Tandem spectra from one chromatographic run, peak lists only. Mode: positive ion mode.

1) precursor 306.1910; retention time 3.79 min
mz  relative abundance
115.0430  19
129.0182  18
135.0877  18
169.0183  26
205.2001  18
238.1129  17
246.1336  18
248.1455  25
251.1998  100
252.2049  46
269.2092  76
270.2140  25
298.1984  18
306.1935  42

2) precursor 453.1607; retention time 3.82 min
mz  relative abundance
145.0620  9
152.0699  8
159.0021  9
169.0180  10
170.0312  9
198.0928  12
261.1439  11
307.0584  9
371.1773  12
393.1620  8
393.2172  8
451.0986  17
451.2057  8
453.1653  100

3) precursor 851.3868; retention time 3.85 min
mz  relative abundance
217.0825  4
230.0018  4
257.1327  4
320.7607  4
410.8831  4
437.1935  100
437.2410  7
438.1967  31
439.1894  10
579.7805  4
717.3616  4
751.8726  4
753.7729  4
779.1515  4

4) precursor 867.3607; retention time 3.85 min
mz  relative abundance
327.1045  5
365.1854  5
377.8173  5
398.9647  5
424.2099  5
437.1875  8
438.1915  9
453.1680  100
453.2838  5
454.1677  20
455.1660  15
457.1906  5
659.3552  6
780.0795  7

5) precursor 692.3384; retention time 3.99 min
mz  relative abundance
114.0914  15
142.0865  24
143.0899  5
158.1149  5
168.1013  6
216.1017  8
242.1386  30
243.1440  8
288.9303  5
327.1917  100
328.1933  16
488.2736  69
489.2798  28
561.9438  5

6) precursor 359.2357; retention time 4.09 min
mz  relative abundance
166.0913  8
181.0737  7
200.9207  6
237.9317  7
260.1252  7
274.1343  7
279.1984  16
285.1939  7
326.8416  7
327.1929  12
357.1477  10
357.1929  7
357.2643  11
359.2393  100

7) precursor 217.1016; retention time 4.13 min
mz  relative abundance
119.0848  67
134.9506  88
138.9058  57
147.9987  46
155.0714  95
176.9595  79
179.9666  70
182.1385  53
197.0492  51
205.0521  51
209.1796  61
215.0917  100

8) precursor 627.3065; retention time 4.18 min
mz  relative abundance
149.9737  5
181.0941  13
200.0621  5
226.9467  4
266.0770  10
281.1928  4
347.9251  5
397.2332  5
424.2261  6
500.2688  5
519.1582  4
546.6865  5
621.7161  4
627.3140  100

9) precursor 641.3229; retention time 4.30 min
mz  relative abundance
50.9317  5
136.0760  6
175.1084  5
182.0740  5
196.1199  6
226.9548  5
354.1749  9
379.1583  6
399.2307  5
410.2415  8
438.2399  15
469.3214  7
495.8051  5
641.3290  100

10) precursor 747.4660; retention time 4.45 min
mz  relative abundance
288.9234  6
301.1708  9
314.9695  9
395.2165  8
423.8654  8
430.2363  9
515.7810  7
665.1168  6
670.3162  8
674.3209  7
685.2283  7
737.5067  9
745.4734  10
747.4753  100

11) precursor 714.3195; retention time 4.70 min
mz  relative abundance
208.0956  4
268.0685  4
352.2336  4
368.1768  4
381.1313  4
384.2475  6
390.2073  5
432.9112  4
555.1699  4
555.2377  10
608.7968  4
647.1309  5
650.0657  4
714.3283  100

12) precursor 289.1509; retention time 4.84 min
mz  relative abundance
144.1053  6
155.1087  11
160.9884  6
175.9761  9
177.0268  9
209.1163  7
220.9321  9
233.0902  34
234.0962  6
245.9901  6
251.2087  6
273.2206  11
287.3067  9
289.1529  100

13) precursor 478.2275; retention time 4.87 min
mz  relative abundance
177.1105  1
249.1844  1
250.1782  2
262.0612  1
284.1664  1
297.7313  1
341.1427  1
363.2671  1
366.2015  1
374.8751  1
378.9205  1
433.2470  1
476.3429  2
478.2325  100

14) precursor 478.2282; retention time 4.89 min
mz  relative abundance
231.0683  1
304.3300  1
322.7043  1
373.3981  1
426.1589  1
467.2971  1
470.3654  1
478.2335  100

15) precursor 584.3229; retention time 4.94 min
mz  relative abundance
135.0831  11
151.0799  6
161.0588  7
215.0858  6
223.1262  10
236.1483  7
316.1928  6
344.1909  9
426.2334  6
448.2355  14
454.2241  6
538.1808  6
582.7437  6
584.3287  100

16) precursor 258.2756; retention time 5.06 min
mz  relative abundance
95.0931  6
116.9334  6
121.0978  6
125.0922  6
148.8837  6
179.9638  5
187.1741  5
189.1627  13
190.1703  6
208.1874  5
240.2643  5
256.2633  15
256.2956  9
258.2788  100

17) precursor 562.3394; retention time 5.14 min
mz  relative abundance
129.0535  8
161.0993  11
164.1080  100
165.1103  18
172.0247  7
274.1434  37
404.2436  34
405.2428  21
406.2532  12
432.2363  74
433.2443  28
545.3254  50
546.3263  16
547.3265  7

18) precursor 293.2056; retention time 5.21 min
mz  relative abundance
102.0916  7
111.1148  7
142.1259  9
147.0846  7
148.0372  8
160.1331  24
183.0714  8
210.0522  9
217.1964  9
219.1778  12
226.9560  8
273.2141  18
277.1275  8
293.2084  100

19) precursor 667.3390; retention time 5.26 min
mz  relative abundance
199.1443  8
262.9187  9
265.9642  8
275.1698  6
323.1672  8
333.1830  8
379.1875  7
380.1531  7
391.9587  7
464.2460  13
584.3028  6
601.1160  7
610.7625  8
667.3473  100

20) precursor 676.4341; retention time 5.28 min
mz  relative abundance
158.9637  10
214.0520  9
224.8898  9
265.1534  9
353.1567  9
365.2724  9
396.2337  9
462.3152  9
572.7755  11
593.2661  11
646.2957  10
648.9750  9
651.9902  9
676.4425  100

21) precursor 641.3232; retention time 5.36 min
mz  relative abundance
157.0804  6
164.1093  6
182.0792  7
195.1117  12
244.1360  7
315.1389  5
320.2556  20
321.2604  6
345.2387  5
410.2494  9
438.2536  4
458.0244  4
541.1719  4
641.3297  100

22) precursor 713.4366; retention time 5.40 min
mz  relative abundance
216.1009  4
298.0675  4
301.1837  4
320.2555  4
347.1642  4
561.8250  5
612.2289  3
634.0787  4
641.3333  4
642.3256  6
667.0422  3
705.5698  5
709.4975  6
713.4424  100

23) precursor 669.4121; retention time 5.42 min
mz  relative abundance
128.9525  5
262.9251  5
267.0591  5
281.0944  5
302.1740  5
321.2308  5
354.9579  5
369.2389  7
410.8299  5
511.0497  7
514.6916  5
521.1006  5
555.2774  5
669.4164  100

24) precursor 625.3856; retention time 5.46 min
mz  relative abundance
155.0639  4
226.9538  4
255.1637  5
300.9297  4
315.1599  4
371.1554  10
452.0000  5
464.1270  4
511.9860  4
539.9824  4
545.1004  4
586.0695  4
623.2549  4
625.3895  100

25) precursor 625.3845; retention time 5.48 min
mz  relative abundance
243.9525  3
284.9083  2
288.9197  2
400.7788  2
418.8728  2
443.7697  2
454.2157  2
490.9021  2
498.8939  2
505.7051  2
520.9416  3
541.9684  2
622.4409  2
625.3912  100

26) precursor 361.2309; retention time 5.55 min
mz  relative abundance
147.0776  6
147.9599  7
158.9669  8
194.1321  7
205.0834  10
243.8781  8
246.0368  6
318.2381  6
359.1221  8
361.2337  100

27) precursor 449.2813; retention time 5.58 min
mz  relative abundance
137.1007  6
199.0910  7
199.1134  6
241.0763  8
337.1802  7
339.1822  8
346.9827  7
360.8846  7
380.1725  8
388.1694  7
402.1986  8
429.8274  7
447.2608  7
449.2866  100

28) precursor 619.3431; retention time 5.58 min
mz  relative abundance
72.0958  3
114.0917  20
115.1005  3
134.0977  6
142.0859  39
143.0887  4
158.9593  3
227.1789  3
255.1706  100
255.2207  4
256.1731  19
264.1659  3
365.1826  8
508.7354  3

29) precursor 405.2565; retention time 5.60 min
mz  relative abundance
133.0672  6
159.0773  8
220.9319  8
270.1320  7
293.1328  6
301.1821  8
325.9462  6
337.2315  6
349.1811  7
365.7977  9
367.2914  6
402.2029  7
403.2642  7
405.2617  100

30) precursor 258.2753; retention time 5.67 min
mz  relative abundance
97.9950  5
139.1145  5
161.1321  5
189.1615  6
190.1208  7
207.1806  5
219.9401  5
229.9712  5
240.1625  6
245.9461  4
256.1757  6
256.2637  12
256.3015  6
258.2788  100

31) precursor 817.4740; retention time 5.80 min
mz  relative abundance
226.8820  14
226.9469  10
247.1336  11
269.9748  9
297.9920  9
551.1862  11
625.8466  11
714.8254  10
715.1341  10
717.9737  9
724.9447  12
736.4686  11
774.9283  10
817.4816  100

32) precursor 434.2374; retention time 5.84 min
mz  relative abundance
127.1530  5
241.1937  4
271.0550  5
274.1472  5
315.1176  5
336.1247  4
336.1625  6
365.9078  7
385.3238  5
391.1670  5
415.2610  5
417.2691  5
431.2726  6
434.2419  100

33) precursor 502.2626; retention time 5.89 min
mz  relative abundance
129.9920  4
188.0600  4
192.1405  4
288.0442  5
308.9057  4
319.2115  5
340.8667  4
366.9403  4
431.8308  4
456.1606  5
468.1491  5
499.2961  7
500.2545  16
502.2682  100

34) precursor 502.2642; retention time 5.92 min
mz  relative abundance
187.0542  6
224.1084  7
301.9008  5
321.2094  5
360.8618  5
383.1664  6
395.1053  5
430.8470  6
441.1073  5
453.2746  5
467.7745  5
485.9889  5
500.2418  9
502.2702  100

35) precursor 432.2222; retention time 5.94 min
mz  relative abundance
158.9593  9
275.1534  6
291.0822  7
294.9456  6
297.0824  6
328.9064  6
373.0889  5
386.8257  5
395.0683  9
396.2589  5
397.0748  12
399.0698  8
429.1739  11
432.2273  100

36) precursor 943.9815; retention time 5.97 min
mz  relative abundance
185.9916  13
352.9822  16
408.9482  37
410.9439  34
444.9244  13
446.9153  48
448.9151  26
480.9018  51
482.8982  100
483.8962  19
484.8941  82
485.8938  21
486.8904  53
488.8786  12

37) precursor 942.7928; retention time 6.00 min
mz  relative abundance
408.9478  30
410.9445  26
412.9427  9
444.9191  15
446.9195  18
450.9198  8
480.9036  76
481.9006  13
482.8959  100
483.9001  17
484.8908  64
486.8893  16
487.8950  9
488.8830  11

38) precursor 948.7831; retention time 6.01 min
mz  relative abundance
355.0145  9
408.9458  9
410.9480  14
446.9175  12
448.9141  14
482.8980  31
483.9036  15
484.8937  100
485.9045  11
486.8939  85
487.8809  9
488.8531  10
488.8848  23
565.0617  9

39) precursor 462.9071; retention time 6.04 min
mz  relative abundance
132.9748  18
169.9974  9
185.9925  19
221.9738  13
247.0932  13
255.9541  27
257.9502  45
259.9488  25
274.9731  13
276.9719  12
312.9629  10
327.9435  9
460.9135  100
462.9128  65

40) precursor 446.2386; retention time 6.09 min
mz  relative abundance
129.9946  2
149.0270  1
155.0986  1
161.0892  1
194.9286  1
241.0673  2
250.1779  1
276.1181  1
295.8212  1
325.2062  1
365.1494  2
436.2136  2
443.3507  1
446.2424  100

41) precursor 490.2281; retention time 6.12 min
mz  relative abundance
163.0325  9
210.8985  8
265.9610  8
289.9254  10
293.0345  9
321.1418  8
365.1407  10
365.2115  8
386.8922  8
433.0477  8
462.3109  8
473.3353  9
487.3229  9
490.2311  100

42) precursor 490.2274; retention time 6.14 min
mz  relative abundance
189.0822  2
193.0741  1
288.9189  2
314.6868  2
335.1221  1
339.2995  1
409.1375  1
416.7693  1
434.1086  2
441.2621  1
446.1755  1
487.3223  2
488.3254  2
490.2330  100

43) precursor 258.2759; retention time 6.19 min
mz  relative abundance
93.0719  4
97.1007  5
109.1017  5
123.1247  4
129.9897  5
142.9220  4
145.0163  4
155.1060  4
183.9827  5
213.1576  4
215.1279  4
238.2602  5
256.2618  14
258.2788  100

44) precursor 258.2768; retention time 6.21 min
mz  relative abundance
109.1018  5
111.0773  6
123.1156  6
125.0968  6
131.0882  6
134.1018  5
147.1163  4
173.1545  5
190.1677  5
193.1241  5
205.1975  4
219.1017  5
256.2621  6
258.2794  100

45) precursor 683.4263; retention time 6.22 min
mz  relative abundance
107.9635  8
132.9886  8
134.0972  8
169.1448  8
226.9542  13
348.2837  7
361.2334  7
384.8674  8
419.1338  7
442.3167  8
466.7383  8
567.2830  7
595.2753  7
683.4362  100

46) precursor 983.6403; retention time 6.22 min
mz  relative abundance
301.1719  10
337.2719  9
343.0385  9
439.2663  9
484.0302  9
665.9025  10
843.1928  9
880.7454  11
881.7853  9
894.7402  9
907.1420  9
935.2851  10
980.6823  9
983.6505  100

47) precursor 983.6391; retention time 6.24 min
mz  relative abundance
226.9476  3
269.9522  3
300.9889  3
349.2445  4
529.1282  2
651.7114  4
704.4082  3
741.8696  3
835.2650  4
869.0768  3
905.3804  3
908.9292  4
917.4335  3
983.6519  100

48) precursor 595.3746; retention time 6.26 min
mz  relative abundance
155.0716  7
213.0777  6
214.1219  6
244.1330  7
286.0784  6
400.1736  6
425.8302  9
507.0670  7
553.0476  12
560.3450  6
592.1735  10
592.2584  6
593.3776  6
595.3799  100

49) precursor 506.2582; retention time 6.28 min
mz  relative abundance
122.1007  4
164.1069  7
192.1000  5
202.0109  4
221.1330  4
342.2018  4
384.1644  4
385.2028  4
395.7267  5
404.3728  4
433.2533  5
442.7181  4
461.2758  4
506.2653  100

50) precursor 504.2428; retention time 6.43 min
mz  relative abundance
121.0714  6
159.1273  6
161.1018  5
168.1030  5
209.1140  5
231.1104  5
359.2098  6
360.2042  7
415.2631  5
420.9483  5
449.0386  7
485.3502  8
502.3703  9
504.2476  100

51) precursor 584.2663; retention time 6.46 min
mz  relative abundance
187.0581  7
226.9457  11
244.1396  7
244.1733  7
266.0746  7
272.0488  7
294.1872  9
297.1193  7
325.2098  8
342.2203  8
387.1701  7
388.1612  7
504.3098  8
584.2730  100

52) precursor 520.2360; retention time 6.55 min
mz  relative abundance
207.0977  3
226.9151  4
352.1589  3
355.1719  4
432.2296  3
433.4663  3
472.3228  3
480.4810  4
480.5202  3
506.2562  3
507.4615  3
517.2282  3
518.3922  5
520.2433  100

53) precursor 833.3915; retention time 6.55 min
mz  relative abundance
209.0384  40
226.9522  59
319.9126  42
363.1379  44
492.8928  41
504.8108  36
574.2288  44
679.6855  59
684.7801  37
686.3416  49
687.3326  100
688.3456  59
795.7772  38
831.4990  46

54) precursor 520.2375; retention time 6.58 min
mz  relative abundance
247.0587  3
271.1503  2
296.2973  2
369.0595  3
396.2498  2
425.2432  2
445.1800  2
464.9381  2
485.7918  2
498.4800  2
498.9832  2
504.3414  2
516.4636  2
520.2418  100

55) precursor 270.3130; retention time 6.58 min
mz  relative abundance
107.0863  7
123.1168  7
140.1093  9
158.9618  13
159.0672  7
186.0377  10
194.1237  7
204.9951  8
211.9809  7
215.0491  7
226.9031  8
233.1879  7
256.2683  7
270.3156  100

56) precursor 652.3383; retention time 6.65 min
mz  relative abundance
151.0408  7
207.1465  7
216.1363  7
243.9498  8
252.0534  7
377.1886  17
378.1887  8
414.0641  7
469.1924  7
490.2698  10
616.2895  7
649.3836  10
650.4545  8
652.3445  100

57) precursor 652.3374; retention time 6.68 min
mz  relative abundance
200.0667  8
266.1917  8
297.1304  7
330.1277  6
337.9885  7
367.1846  6
377.1863  12
378.1920  8
517.0020  7
560.3028  8
566.3492  7
585.1983  7
625.3591  8
652.3442  100

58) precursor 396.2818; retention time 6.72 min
mz  relative abundance
107.9675  4
139.0745  4
174.0879  4
207.1806  3
211.0661  3
238.7796  3
296.2971  3
340.0294  4
351.3022  3
352.8649  6
353.2351  4
393.2061  4
394.2039  4
396.2876  100

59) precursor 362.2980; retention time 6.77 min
mz  relative abundance
133.0849  8
139.0793  12
143.8824  8
158.9689  7
169.1912  8
252.1177  8
278.1126  9
283.0332  7
284.3372  8
286.3127  18
296.2903  8
301.1958  7
343.8791  7
362.3023  100

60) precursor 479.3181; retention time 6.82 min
mz  relative abundance
167.0930  9
198.1121  9
277.0548  7
283.1671  7
292.9289  7
327.9505  6
328.9316  7
339.2445  7
395.2201  8
401.1455  6
477.2791  22
477.3278  24
477.3708  6
479.3233  100

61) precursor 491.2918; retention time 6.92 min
mz  relative abundance
158.9292  6
166.0784  8
263.0930  6
278.2488  6
281.8158  8
288.9237  7
322.9132  5
341.2049  6
410.8301  6
424.1807  5
425.1896  6
467.8866  5
489.2723  5
491.2981  100

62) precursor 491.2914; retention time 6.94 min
mz  relative abundance
117.0713  4
205.1119  3
226.8641  3
228.0918  3
288.9246  7
298.1193  4
306.9152  3
355.1419  3
395.2440  4
424.8984  3
449.3596  3
488.3818  3
488.8497  3
491.2971  100

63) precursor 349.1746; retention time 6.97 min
mz  relative abundance
116.1021  7
137.1404  7
145.1050  6
188.9099  7
191.9558  8
226.8611  8
249.1340  8
274.2166  7
289.1362  7
292.8507  6
307.3337  7
309.2137  6
324.1664  8
349.1795  100

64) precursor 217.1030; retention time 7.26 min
mz  relative abundance
126.9669  8
139.0043  7
149.1267  7
156.9882  7
164.0941  9
171.1046  8
172.1345  9
173.1727  6
176.9648  6
177.1025  6
198.1459  6
215.0929  12
215.1192  8
217.1058  100

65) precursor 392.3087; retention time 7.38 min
mz  relative abundance
136.0747  8
152.0658  8
164.1056  11
178.1199  17
220.1693  16
221.1747  100
222.1789  14
236.1643  25
250.1777  47
251.1788  12
276.1935  18
290.2104  11
374.3036  41
375.3032  13

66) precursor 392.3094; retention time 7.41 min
mz  relative abundance
150.0910  6
178.1202  8
192.1359  7
220.1660  8
221.1750  45
222.1831  13
236.1608  11
250.1775  25
251.1816  6
262.1833  7
276.1940  8
374.3003  22
375.3120  11
392.3132  100

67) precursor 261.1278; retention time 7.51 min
mz  relative abundance
107.9675  8
155.1085  7
158.8664  7
187.0515  10
218.9070  8
239.1057  9
249.1433  13
258.2813  11
259.0780  18
259.1154  6
259.1469  10
259.2848  24
261.1307  100

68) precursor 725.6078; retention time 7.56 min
mz  relative abundance
135.0159  3
267.1567  3
285.1667  2
305.1984  2
374.3024  100
375.3050  28
375.3686  3
376.2515  3
493.1315  2
495.3615  2
513.3875  3
691.2790  2
705.4746  2
722.5564  3

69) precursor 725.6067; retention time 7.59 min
mz  relative abundance
158.9741  6
248.9546  7
292.1524  5
371.2761  5
374.3014  100
374.4004  7
375.3081  26
375.4255  5
376.3054  9
485.2122  5
618.2809  6
654.3700  6
666.5432  6
707.0027  5

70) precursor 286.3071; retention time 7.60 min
mz  relative abundance
110.0579  3
127.1439  2
144.1020  2
217.0762  2
220.9356  3
243.0641  2
247.0865  2
253.1931  2
264.9069  3
268.3022  12
271.0483  3
284.1021  3
284.2955  11
286.3108  100

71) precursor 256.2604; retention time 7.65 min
mz  relative abundance
84.1073  4
99.0956  3
107.0884  4
119.0869  3
151.1116  4
161.8986  3
201.1689  3
208.1818  5
211.1327  3
212.8889  3
232.9630  4
236.9165  3
239.1407  4
256.2643  100

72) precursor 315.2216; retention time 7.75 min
mz  relative abundance
74.9956  10
169.9842  9
219.0866  9
225.1285  9
249.1777  8
249.9165  9
253.2185  9
266.2823  8
271.1794  8
273.1857  9
293.0718  8
313.2019  15
313.2645  12
315.2263  100

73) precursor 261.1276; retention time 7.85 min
mz  relative abundance
201.1181  51
218.0834  45
218.1127  61
218.9719  41
219.1074  46
223.1680  50
237.1647  42
241.0053  40
244.9702  42
249.1402  53
258.2812  58
259.0799  63
259.1116  41
259.2840  100

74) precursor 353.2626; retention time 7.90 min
mz  relative abundance
137.1333  5
170.1556  7
187.0543  7
220.9377  5
234.1948  7
250.0992  6
280.2615  6
295.2943  6
307.1731  6
313.2912  11
318.1669  6
350.1881  6
351.1667  6
353.2649  100

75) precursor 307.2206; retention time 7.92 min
mz  relative abundance
95.0815  5
113.0959  5
125.0278  4
139.8880  5
174.1064  4
197.0464  4
259.2410  8
270.2368  5
287.2429  5
289.0790  5
300.2849  4
305.1228  5
305.1589  24
307.2247  100

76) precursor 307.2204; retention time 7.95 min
mz  relative abundance
129.9901  14
145.9262  12
157.1403  12
178.9401  20
182.1062  14
226.9541  12
236.9136  13
249.1812  13
259.2476  17
260.2468  16
261.8872  17
283.8745  13
305.0979  14
305.1566  100

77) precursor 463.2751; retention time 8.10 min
mz  relative abundance
129.9874  65
224.0549  67
242.2830  95
259.9485  64
287.1329  68
288.9164  61
311.2924  77
326.8881  71
377.2483  53
420.2138  68
423.0623  58
426.1751  73
461.2627  52
461.2910  100

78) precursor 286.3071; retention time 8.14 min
mz  relative abundance
99.0480  2
182.1652  3
188.1147  2
196.7949  2
198.1486  3
202.0450  2
215.0578  2
220.9336  2
228.2331  2
235.2041  2
252.0767  2
268.2920  2
284.2961  11
286.3101  100

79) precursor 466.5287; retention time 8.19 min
mz  relative abundance
183.1067  3
242.2863  3
279.2824  3
304.9588  3
332.9398  3
337.2718  3
385.2226  3
391.2028  5
413.8372  3
435.2376  3
462.9766  3
463.2867  12
464.2784  6
466.5332  100

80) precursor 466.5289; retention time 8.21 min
mz  relative abundance
194.0960  6
200.8698  6
214.2512  12
257.2441  5
259.0925  6
283.1806  5
307.8677  5
316.2422  5
372.8851  6
431.2522  5
463.0774  6
463.2834  10
463.7794  6
466.5337  100

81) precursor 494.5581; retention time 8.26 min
mz  relative abundance
129.0498  7
223.8584  8
226.9507  20
232.9843  9
270.3195  8
288.9205  25
356.9220  9
381.3416  8
395.3308  7
463.7783  8
485.1954  8
492.3040  7
492.5507  10
494.5646  100

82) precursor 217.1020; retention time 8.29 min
mz  relative abundance
126.9893  5
158.9668  7
170.9276  5
198.1149  6
215.1246  11
217.1052  100

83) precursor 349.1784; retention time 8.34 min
mz  relative abundance
129.9853  100
203.0676  87
271.0880  96
283.7805  83
303.9066  67
318.1565  96
329.0071  69
331.2496  89
347.1258  44
347.1718  50
347.2507  85

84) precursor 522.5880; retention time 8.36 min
mz  relative abundance
117.0928  69
151.1484  80
152.0723  77
285.0661  78
297.9235  100
299.1890  77
331.2243  83
372.8814  66
486.2394  69
498.4936  70
500.5093  73
509.8946  66
519.3624  87
520.2972  69

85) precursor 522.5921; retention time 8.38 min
mz  relative abundance
199.1668  5
225.1466  5
321.8841  5
411.8877  5
433.2466  6
456.7220  5
489.9679  5
492.1643  5
494.8038  6
505.2624  5
519.3400  6
520.3049  6
520.5903  8
522.5952  100

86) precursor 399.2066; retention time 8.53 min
mz  relative abundance
133.0986  4
156.1363  4
197.9748  5
226.9508  5
239.9157  5
264.9589  5
271.0517  4
279.1424  4
283.2666  6
284.1391  5
313.2090  4
327.2011  5
397.2372  8
399.2097  100

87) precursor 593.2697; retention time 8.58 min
mz  relative abundance
114.0928  6
133.0804  8
265.1730  6
461.2482  7
462.2353  9
504.3324  6
505.2216  7
525.3041  9
533.2531  12
534.2566  13
575.4367  6
590.4233  7
591.1691  6
593.2735  100

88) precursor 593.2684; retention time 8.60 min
mz  relative abundance
164.1168  7
210.9880  7
265.1630  7
475.2379  7
525.2659  10
525.2972  10
533.2561  23
534.2535  9
561.2448  9
562.3676  8
590.4429  10
591.4053  8
591.4409  9
593.2762  100

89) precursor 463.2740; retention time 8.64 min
mz  relative abundance
158.9642  98
188.9206  92
249.0457  94
256.2998  100
265.9608  76
271.0876  100
306.1169  88
337.1726  90
389.7156  84
394.8441  92
427.7540  100
444.2057  82
460.3356  96
461.2371  90

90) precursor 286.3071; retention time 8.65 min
mz  relative abundance
127.1508  4
144.0998  3
154.1680  4
179.0891  4
197.9441  3
201.0391  4
217.1468  4
218.9012  3
220.9436  4
228.1639  3
272.2623  3
273.1234  3
284.2954  13
286.3104  100

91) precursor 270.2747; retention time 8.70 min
mz  relative abundance
139.9067  80
146.9979  62
155.1456  81
167.1522  70
183.9613  91
200.2017  78
203.0674  69
205.1916  67
208.0898  100
208.1328  61
229.0756  62
255.0620  69
268.1531  62
268.2933  64

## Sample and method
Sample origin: Cyanobacteria
Mass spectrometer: maXis
Preparation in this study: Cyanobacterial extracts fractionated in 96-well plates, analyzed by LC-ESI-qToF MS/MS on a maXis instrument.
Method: LC-ESI-qToF MS/MS, maXis
Study: Cyanobacteria
